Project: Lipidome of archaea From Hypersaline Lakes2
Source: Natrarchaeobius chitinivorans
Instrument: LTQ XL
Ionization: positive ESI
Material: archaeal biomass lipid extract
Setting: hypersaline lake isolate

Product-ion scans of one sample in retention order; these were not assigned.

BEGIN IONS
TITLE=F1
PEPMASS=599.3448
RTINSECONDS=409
233.058 100
175.160 96
291.167 77
349.151 70
541.424 45
367.441 41
407.266 37
425.241 35
309.335 30
483.471 16
465.308 14
292.268 10
542.496 9
234.225 8
350.199 8
581.179 8
523.280 7
173.210 6
408.395 6
426.369 6
176.209 6
159.143 6
251.257 5
END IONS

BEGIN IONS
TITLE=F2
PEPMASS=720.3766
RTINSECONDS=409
703.120 100
704.174 22
326.999 17
412.822 17
584.798 16
499.021 16
617.222 10
240.907 8
445.155 5
531.099 5
155.093 4
586.004 4
326.273 4
359.286 4
500.031 4
431.339 3
273.224 3
701.599 3
411.867 3
END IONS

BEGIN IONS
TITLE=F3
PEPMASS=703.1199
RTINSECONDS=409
326.894 100
498.893 93
412.845 71
584.873 68
617.177 56
240.988 47
531.225 24
359.080 22
155.062 22
445.138 19
431.306 19
345.133 16
498.145 16
273.207 12
411.919 11
670.928 10
259.143 7
685.605 5
328.024 5
517.231 4
585.990 4
499.871 4
413.935 4
325.855 4
368.451 4
684.018 3
618.281 3
583.094 3
END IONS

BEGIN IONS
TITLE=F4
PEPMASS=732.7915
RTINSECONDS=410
715.372 100
716.447 32
233.138 13
291.170 12
175.107 11
349.088 9
407.164 9
722.227 8
465.314 8
523.118 5
657.495 5
723.037 3
483.320 3
541.299 3
658.457 3
717.465 3
END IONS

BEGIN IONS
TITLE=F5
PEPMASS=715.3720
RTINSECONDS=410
233.111 100
291.229 92
175.160 92
407.208 69
657.470 68
349.141 61
465.379 50
367.342 40
425.296 34
599.314 25
523.244 24
697.180 24
658.574 23
541.394 23
309.212 22
483.384 21
466.386 11
350.075 10
695.369 10
231.271 10
408.253 10
289.191 8
581.398 8
473.199 8
271.118 7
426.415 7
522.527 6
176.177 6
END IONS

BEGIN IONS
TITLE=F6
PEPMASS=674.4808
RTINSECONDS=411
657.435 100
658.518 32
233.144 12
349.133 8
291.119 8
175.208 8
664.071 7
407.193 6
465.139 5
599.322 4
367.336 3
END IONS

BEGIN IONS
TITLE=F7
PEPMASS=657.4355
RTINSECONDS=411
233.156 100
175.205 95
291.197 83
407.129 83
349.227 76
599.322 47
425.408 35
367.304 34
465.358 32
483.396 29
309.325 22
541.547 14
523.271 13
173.176 11
292.208 11
350.316 10
600.407 10
581.381 8
159.138 8
234.168 7
408.165 6
288.973 5
484.275 5
466.432 4
368.421 4
251.223 4
542.390 4
426.409 4
END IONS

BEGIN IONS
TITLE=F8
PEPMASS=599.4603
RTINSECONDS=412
233.159 100
175.136 84
291.121 75
349.178 65
407.182 45
541.413 43
309.381 36
425.418 29
367.382 28
465.205 17
483.436 17
234.295 14
542.504 11
292.156 10
251.218 9
408.168 9
159.099 7
350.366 7
231.222 7
426.480 6
173.052 6
368.271 5
581.449 4
579.407 3
310.255 3
466.186 3
523.156 3
END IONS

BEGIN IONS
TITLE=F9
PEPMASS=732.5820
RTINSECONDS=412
715.565 100
716.574 31
233.164 16
714.877 13
291.150 12
349.132 12
407.339 10
465.198 9
657.425 9
722.157 6
722.991 4
523.237 4
713.682 4
425.303 4
406.728 3
364.842 3
END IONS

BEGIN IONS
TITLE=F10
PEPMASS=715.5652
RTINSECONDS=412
233.099 100
175.109 98
657.362 86
291.205 71
407.341 64
465.267 61
349.253 48
367.372 37
425.355 33
483.473 29
523.298 23
599.563 20
658.497 19
309.237 17
541.455 16
581.252 14
713.729 12
231.093 11
234.170 9
159.198 7
350.434 7
696.711 7
251.238 6
695.452 6
676.639 6
600.557 5
320.908 5
368.340 5
END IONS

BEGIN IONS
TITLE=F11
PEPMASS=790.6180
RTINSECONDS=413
773.566 100
772.962 42
774.523 41
407.399 23
291.255 18
233.186 17
349.139 16
175.198 12
771.853 10
465.138 10
523.359 10
781.189 10
715.575 8
581.178 7
425.420 6
755.392 6
367.388 5
788.632 5
483.449 5
599.341 5
231.138 4
716.608 4
627.984 3
770.857 3
511.087 3
685.088 3
423.284 3
END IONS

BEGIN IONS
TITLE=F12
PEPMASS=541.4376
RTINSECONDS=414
233.120 100
175.132 92
291.115 84
483.426 51
349.207 49
309.289 42
117.111 37
367.275 31
407.254 23
425.410 17
251.302 17
115.083 12
292.231 11
234.234 11
368.392 9
465.290 9
173.138 9
350.396 8
484.389 8
176.190 8
523.371 6
159.194 6
408.354 5
END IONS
